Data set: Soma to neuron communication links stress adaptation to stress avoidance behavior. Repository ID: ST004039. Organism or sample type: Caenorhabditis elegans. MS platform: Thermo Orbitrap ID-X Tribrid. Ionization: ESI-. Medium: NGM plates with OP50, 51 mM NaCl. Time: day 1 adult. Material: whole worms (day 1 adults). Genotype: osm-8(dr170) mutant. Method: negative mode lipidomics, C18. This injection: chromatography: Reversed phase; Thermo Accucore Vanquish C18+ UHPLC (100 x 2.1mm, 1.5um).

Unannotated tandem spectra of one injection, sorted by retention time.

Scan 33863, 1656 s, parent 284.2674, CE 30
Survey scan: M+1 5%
59.0138 -> I=13
78.9932 -> I=9
96.0934 -> I=11
121.0296 -> I=10
284.2674 -> I=100

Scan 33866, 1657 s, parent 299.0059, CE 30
59.0139 -> I=19
217.0025 -> I=100

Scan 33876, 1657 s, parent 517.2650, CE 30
59.0138 -> I=92
61.9885 -> I=71
63.0801 -> I=51
67.0786 -> I=54
100.9337 -> I=100
150.0824 -> I=56
280.0229 -> I=55

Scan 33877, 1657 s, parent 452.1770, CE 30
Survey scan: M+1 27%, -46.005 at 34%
61.9882 -> I=100
89.8906 -> I=14
319.8072 -> I=15
384.6529 -> I=15

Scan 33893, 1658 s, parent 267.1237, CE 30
83.3757 -> I=78
89.6780 -> I=73
94.8993 -> I=84
103.7270 -> I=100
119.9695 -> I=83
258.5668 -> I=89

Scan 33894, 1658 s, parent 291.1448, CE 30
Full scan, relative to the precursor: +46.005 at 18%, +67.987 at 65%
52.8099 -> I=73
53.8806 -> I=54
59.0140 -> I=100
107.4006 -> I=79
165.6306 -> I=71
201.6752 -> I=64
271.8092 -> I=70

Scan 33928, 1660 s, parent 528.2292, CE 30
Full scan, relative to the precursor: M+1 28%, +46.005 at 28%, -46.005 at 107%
61.9884 -> I=100
68.7975 -> I=37
78.6676 -> I=36
121.0777 -> I=41
438.0684 -> I=36

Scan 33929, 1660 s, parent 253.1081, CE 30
50.0460 -> I=35
209.1544 -> I=100

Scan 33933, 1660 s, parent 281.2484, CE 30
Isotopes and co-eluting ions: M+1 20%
281.1409 -> I=1
281.1643 -> I=1
281.1826 -> I=1
281.2487 -> I=100
281.3116 -> I=1
281.3307 -> I=1

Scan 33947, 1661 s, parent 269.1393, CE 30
76.0748 -> I=100

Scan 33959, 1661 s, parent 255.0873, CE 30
173.0457 -> I=100

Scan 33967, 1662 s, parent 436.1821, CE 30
61.9884 -> I=100
66.3837 -> I=28
81.9655 -> I=30
135.2412 -> I=31
